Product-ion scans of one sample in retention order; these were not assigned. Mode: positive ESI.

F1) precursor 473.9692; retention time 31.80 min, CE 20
473.957:100

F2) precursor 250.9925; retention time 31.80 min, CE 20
250.988:53 241.987:80 223.976:100 196.967:60

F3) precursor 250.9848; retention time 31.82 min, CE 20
241.988:75 223.976:100 196.966:42

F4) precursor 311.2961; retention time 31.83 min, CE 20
149.025:48 91.055:100

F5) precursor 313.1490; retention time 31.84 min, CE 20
149.023:37 91.054:100

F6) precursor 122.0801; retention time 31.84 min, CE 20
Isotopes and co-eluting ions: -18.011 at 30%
122.097:100

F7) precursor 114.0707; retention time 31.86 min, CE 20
114.067:66 70.066:100

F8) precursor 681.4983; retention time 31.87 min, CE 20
665.463:12 664.459:53 663.454:100 608.396:12 607.396:25

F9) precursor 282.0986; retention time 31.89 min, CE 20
282.100:100 265.003:100

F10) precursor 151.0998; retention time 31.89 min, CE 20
150.092:100

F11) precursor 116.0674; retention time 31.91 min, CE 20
72.081:100 70.065:51

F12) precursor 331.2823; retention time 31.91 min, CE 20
149.025:45 91.055:100

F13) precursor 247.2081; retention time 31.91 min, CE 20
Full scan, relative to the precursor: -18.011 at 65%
246.207:100

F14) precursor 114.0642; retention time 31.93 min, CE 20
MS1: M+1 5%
114.066:57 70.065:100

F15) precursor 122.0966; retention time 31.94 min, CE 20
122.097:100

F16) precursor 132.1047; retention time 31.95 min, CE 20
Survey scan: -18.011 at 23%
89.070:22 86.096:100

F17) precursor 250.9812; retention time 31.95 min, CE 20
241.987:82 223.978:100 196.967:61

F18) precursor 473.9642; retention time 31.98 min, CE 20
473.966:100 464.960:87

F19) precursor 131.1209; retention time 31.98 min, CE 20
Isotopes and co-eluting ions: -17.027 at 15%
86.097:100

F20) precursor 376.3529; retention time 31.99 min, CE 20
374.151:58 341.307:100

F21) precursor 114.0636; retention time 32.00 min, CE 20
114.067:87 70.065:100

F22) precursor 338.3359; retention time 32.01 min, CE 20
338.340:81 90.055:100

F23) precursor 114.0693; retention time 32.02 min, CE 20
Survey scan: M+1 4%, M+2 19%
114.066:65 70.065:100

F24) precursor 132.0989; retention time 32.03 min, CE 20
89.071:27 86.097:100

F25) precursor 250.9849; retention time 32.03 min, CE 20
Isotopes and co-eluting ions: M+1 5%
250.988:38 241.988:64 223.977:100 196.967:45

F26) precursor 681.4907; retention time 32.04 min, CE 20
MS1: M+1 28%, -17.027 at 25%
665.467:11 664.460:49 663.456:100 608.392:10 607.390:19

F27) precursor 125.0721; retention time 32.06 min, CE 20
125.072:100 84.045:77

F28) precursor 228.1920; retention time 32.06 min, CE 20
109.103:66 95.086:100 81.070:60 67.054:55

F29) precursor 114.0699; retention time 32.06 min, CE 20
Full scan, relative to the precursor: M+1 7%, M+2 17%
114.067:100 70.065:94

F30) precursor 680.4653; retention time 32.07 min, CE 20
665.465:11 664.459:31 663.457:100 607.390:20

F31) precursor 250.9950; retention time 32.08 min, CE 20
241.988:68 223.977:100 196.967:57

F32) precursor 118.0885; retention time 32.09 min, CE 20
72.081:100

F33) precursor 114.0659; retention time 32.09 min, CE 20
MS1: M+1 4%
114.067:95 70.065:100

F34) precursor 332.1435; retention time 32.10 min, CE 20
332.141:43 91.055:100

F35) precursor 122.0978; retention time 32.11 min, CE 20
122.098:100

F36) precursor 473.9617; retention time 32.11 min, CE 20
473.959:100 464.957:70

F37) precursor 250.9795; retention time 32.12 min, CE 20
241.988:68 223.978:100 196.966:74

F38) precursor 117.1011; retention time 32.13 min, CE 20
72.081:100 70.065:43

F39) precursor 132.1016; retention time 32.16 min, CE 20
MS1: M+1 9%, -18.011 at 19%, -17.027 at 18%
86.097:100

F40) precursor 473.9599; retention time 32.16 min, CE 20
473.959:100

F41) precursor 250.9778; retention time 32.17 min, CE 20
241.987:94 223.978:100 196.966:77

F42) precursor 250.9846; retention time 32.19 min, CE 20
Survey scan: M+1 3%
250.988:43 241.987:100 223.976:79 196.967:49

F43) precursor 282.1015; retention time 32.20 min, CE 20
282.101:100

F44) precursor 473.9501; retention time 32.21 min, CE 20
464.958:100

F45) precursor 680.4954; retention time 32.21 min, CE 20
665.462:18 664.464:69 663.454:100 607.392:27

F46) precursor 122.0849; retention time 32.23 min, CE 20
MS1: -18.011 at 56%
122.098:100

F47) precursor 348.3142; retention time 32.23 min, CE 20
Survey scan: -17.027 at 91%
313.275:100 239.236:77

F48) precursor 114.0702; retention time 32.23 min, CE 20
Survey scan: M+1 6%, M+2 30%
114.068:53 70.065:100

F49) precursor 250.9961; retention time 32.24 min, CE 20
241.988:100 223.978:80 196.966:42

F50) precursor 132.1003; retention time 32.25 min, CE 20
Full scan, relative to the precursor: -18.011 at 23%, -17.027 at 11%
86.097:100

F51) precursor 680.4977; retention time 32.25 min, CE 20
665.457:10 664.457:49 663.455:100 607.392:18

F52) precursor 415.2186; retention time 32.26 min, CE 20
119.086:100

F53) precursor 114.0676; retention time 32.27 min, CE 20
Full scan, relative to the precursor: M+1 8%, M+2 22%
114.068:80 70.065:100

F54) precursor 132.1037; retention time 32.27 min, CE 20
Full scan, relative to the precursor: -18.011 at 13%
86.097:100 69.070:18

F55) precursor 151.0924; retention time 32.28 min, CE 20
150.092:100

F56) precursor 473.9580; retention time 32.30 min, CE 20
473.958:94 464.955:100

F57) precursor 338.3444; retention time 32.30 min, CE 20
90.055:100

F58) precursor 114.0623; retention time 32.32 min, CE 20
70.065:100

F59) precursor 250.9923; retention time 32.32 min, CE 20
241.987:81 223.977:100 196.967:64

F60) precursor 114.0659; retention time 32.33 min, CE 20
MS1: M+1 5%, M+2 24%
114.067:92 70.066:100

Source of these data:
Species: Homo sapiens
Acquired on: Bruker Impact II QqTOF
Study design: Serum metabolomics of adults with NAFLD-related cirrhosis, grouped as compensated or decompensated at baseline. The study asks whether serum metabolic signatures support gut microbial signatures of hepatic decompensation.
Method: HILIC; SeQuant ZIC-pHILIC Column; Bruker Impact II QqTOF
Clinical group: decompensated NAFLD-related cirrhosis
Material: serum
This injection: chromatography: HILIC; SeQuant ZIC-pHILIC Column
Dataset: Cirrhosis-related metabolomics study
Repository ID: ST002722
